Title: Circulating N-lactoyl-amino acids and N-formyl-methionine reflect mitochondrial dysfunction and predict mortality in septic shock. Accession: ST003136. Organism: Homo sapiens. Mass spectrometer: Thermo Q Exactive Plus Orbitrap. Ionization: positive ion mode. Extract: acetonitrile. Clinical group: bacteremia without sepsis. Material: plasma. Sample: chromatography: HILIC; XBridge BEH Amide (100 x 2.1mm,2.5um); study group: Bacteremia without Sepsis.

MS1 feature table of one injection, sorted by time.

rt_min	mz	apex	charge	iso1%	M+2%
6.07	832.900	1.2e6	-	-	-
6.07	586.891	8.7e5	-	-	-
6.07	709.895	5.8e5	-	-	-
6.07	294.938	5.2e5	-	-	-
6.07	187.080	3.3e5	-	-	-
6.07	451.906	2.7e5	-	-	-
6.07	680.874	2.2e5	-	-	-
6.07	169.980	2.2e5	-	-	-
6.07	505.983	1.6e5	-	-	-
6.09	214.056	1.3e6	-	-	-
6.09	533.909	7.7e5	-	-	-
6.09	378.062	6.4e5	-	-	-
6.09	791.898	4.8e5	-	-	-
6.09	296.060	4.7e5	-	-	-
6.09	318.900	3.1e5	-	-	-
6.09	885.882	2.9e5	-	-	-
6.09	616.413	2.5e5	-	-	-
6.09	710.396	1.5e5	-	-	-
6.11	128.949	1.1e6	-	-	-
6.11	176.103	9.8e5	-	-	-
6.11	274.911	9.5e5	-	-	-
6.11	820.920	9.1e5	-	-	-
6.11	192.024	7.1e5	-	-	-
6.11	104.980	7.1e5	-	-	-
6.11	574.910	6.9e5	2	40	-
6.11	384.073	5.9e5	-	-	-
6.11	214.006	5.9e5	-	-	-
6.11	302.070	5.2e5	-	-	-
6.11	627.892	4.1e5	-	-	-
6.11	140.068	3.6e5	-	-	-
6.11	296.918	3.5e5	-	-	-
6.11	926.883	3.0e5	-	-	-
6.11	721.876	3.0e5	-	-	-
6.11	460.065	2.7e5	-	-	-
6.11	657.415	2.2e5	-	-	-
6.11	803.879	2.2e5	-	-	-
6.11	624.070	2.2e5	-	-	-
6.13	750.897	1.1e6	-	-	-
6.13	104.956	7.8e5	-	-	-
6.13	428.125	6.9e5	-	-	-
6.13	187.007	6.8e5	-	-	-
6.13	728.915	6.2e5	-	-	-
6.13	914.903	5.5e5	-	-	-
6.13	105.004	5.4e5	-	-	-
6.13	850.442	5.4e5	-	-	-
6.13	810.916	4.7e5	-	-	-
6.13	768.440	4.3e5	-	-	-
6.13	950.961	4.1e5	-	-	-
6.13	482.906	3.8e5	-	-	-
6.13	873.901	3.7e5	-	-	-
6.13	269.044	3.5e5	-	-	-
6.13	520.945	3.3e5	-	-	-
6.13	780.420	3.2e5	-	-	-
6.13	128.904	2.7e5	-	-	-
6.13	391.997	2.5e5	-	-	-
6.13	630.082	2.4e5	-	-	-
6.13	128.969	2.3e5	-	-	-
6.13	892.919	2.1e5	-	-	-
6.15	270.977	1.2e6	-	-	-
6.15	128.950	1.2e6	-	-	-
6.15	738.916	8.9e5	-	-	-
6.15	615.912	8.7e5	-	-	-
6.15	551.451	8.2e5	-	-	-
6.15	458.970	7.0e5	-	-	-
6.15	228.992	6.7e5	-	-	-
6.15	943.925	6.2e5	-	-	-
6.15	439.926	6.1e5	-	-	-
6.15	902.922	6.0e5	-	-	-
6.15	645.435	5.5e5	-	-	-
6.15	727.437	4.8e5	-	-	-
6.15	604.433	4.7e5	-	-	-
6.15	984.926	4.3e5	-	-	-
6.15	510.936	3.3e5	-	-	-
6.15	106.972	3.2e5	-	-	-
6.15	903.425	3.2e5	-	-	-
6.15	399.927	2.9e5	-	-	-
6.15	698.417	2.5e5	-	-	-
6.15	459.922	2.3e5	-	-	-
6.15	171.149	1.9e5	-	-	-
6.15	493.409	1.6e5	-	-	-
6.15	510.128	1.5e5	-	-	-
6.17	767.938	1.5e6	1	19	-
6.17	621.474	1.4e6	-	-	-
6.17	972.945	1.2e6	1	35	-
6.17	744.478	1.0e6	2	57	-
6.17	104.998	6.8e5	-	-	-
6.17	809.441	5.9e5	2	108	-
6.17	268.852	5.6e5	-	-	-
6.17	891.945	5.0e5	-	-	-
6.17	955.905	4.2e5	-	-	-
6.17	592.953	2.8e5	-	-	-
6.17	415.959	2.8e5	-	-	-
6.17	308.990	2.5e5	-	-	-
6.17	212.972	2.5e5	-	-	-
6.17	838.962	2.2e5	-	-	-
6.17	600.018	2.0e5	-	-	-
6.17	368.973	1.6e5	-	-	-
6.19	105.029	4.9e5	-	-	-
6.19	686.436	4.7e5	2	48	-
6.19	269.150	3.8e5	-	-	-
